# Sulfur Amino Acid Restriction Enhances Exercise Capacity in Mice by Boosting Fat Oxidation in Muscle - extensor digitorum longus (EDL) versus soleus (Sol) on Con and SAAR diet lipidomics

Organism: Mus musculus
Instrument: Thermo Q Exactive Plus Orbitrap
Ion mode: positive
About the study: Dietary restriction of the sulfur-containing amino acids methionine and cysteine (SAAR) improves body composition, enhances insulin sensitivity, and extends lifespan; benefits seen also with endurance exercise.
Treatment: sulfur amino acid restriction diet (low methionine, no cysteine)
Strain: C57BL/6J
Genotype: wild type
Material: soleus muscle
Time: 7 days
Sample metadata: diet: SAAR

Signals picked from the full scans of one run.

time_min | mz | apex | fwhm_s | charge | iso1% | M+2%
7.57 | 326.377 | 1.6e6 | 10 | 1 | 22 | -
7.57 | 327.158 | 9.4e5 | 8 | - | - | -
7.57 | 528.410 | 7.9e5 | 10 | 1 | 29 | -
7.57 | 471.214 | 5.6e5 | 13 | 1 | 30 | -
7.57 | 528.389 | 3.3e5 | 73 | - | - | -
7.57 | 344.185 | 3.3e5 | 7 | - | - | -
7.57 | 347.256 | 2.4e5 | 22 | - | - | -
7.57 | 942.635 | 2.3e5 | 7 | - | - | -
7.57 | 738.390 | 2.2e5 | 15 | - | - | -
7.57 | 524.431 | 2.2e5 | 25 | - | - | -
7.57 | 336.225 | 1.7e5 | 21 | - | - | -
7.60 | 620.436 | 1.6e6 | 10 | 1 | 34 | -
7.60 | 436.239 | 8.3e5 | 14 | 1 | 28 | -
7.60 | 263.200 | 5.9e5 | 104 | - | - | -
7.60 | 348.237 | 5.6e5 | 8 | - | - | -
7.60 | 422.224 | 5.3e5 | 14 | - | - | -
7.60 | 335.257 | 4.4e5 | 55 | - | - | -
7.60 | 898.609 | 4.3e5 | 8 | 1 | 55 | -
7.60 | 288.253 | 3.9e5 | 28 | - | - | -
7.60 | 498.415 | 3.8e5 | 110 | - | - | -
7.60 | 386.326 | 3.8e5 | 24 | - | - | -
7.60 | 325.179 | 3.3e5 | 7 | - | - | -
7.60 | 342.300 | 2.8e5 | 18 | - | - | -
7.60 | 448.239 | 2.8e5 | 11 | - | - | -
7.60 | 450.255 | 2.6e5 | 11 | - | - | -
7.60 | 360.274 | 2.5e5 | 13 | - | - | -
7.60 | 296.193 | 2.4e5 | 6 | - | - | -
7.60 | 317.151 | 2.3e5 | 7 | - | - | -
7.60 | 533.315 | 1.9e5 | 7 | - | - | -
7.60 | 382.331 | 1.7e5 | 11 | - | - | -
7.62 | 325.273 | 1.1e6 | 21 | 1 | 19 | -
7.62 | 484.384 | 8.4e5 | 11 | 1 | 30 | -
7.62 | 854.583 | 7.1e5 | 10 | 1 | 44 | -
7.62 | 424.378 | 4.3e5 | 15 | - | - | -
7.62 | 397.294 | 2.5e5 | 42 | - | - | -
7.62 | 338.240 | 2.3e5 | 15 | - | - | -
7.62 | 510.415 | 2.2e5 | 51 | - | - | -
7.62 | 346.258 | 1.8e5 | 14 | - | - | -
7.64 | 576.410 | 1.7e6 | 10 | 1 | 29 | -
7.64 | 277.216 | 7.9e5 | 65 | 1 | 22 | -
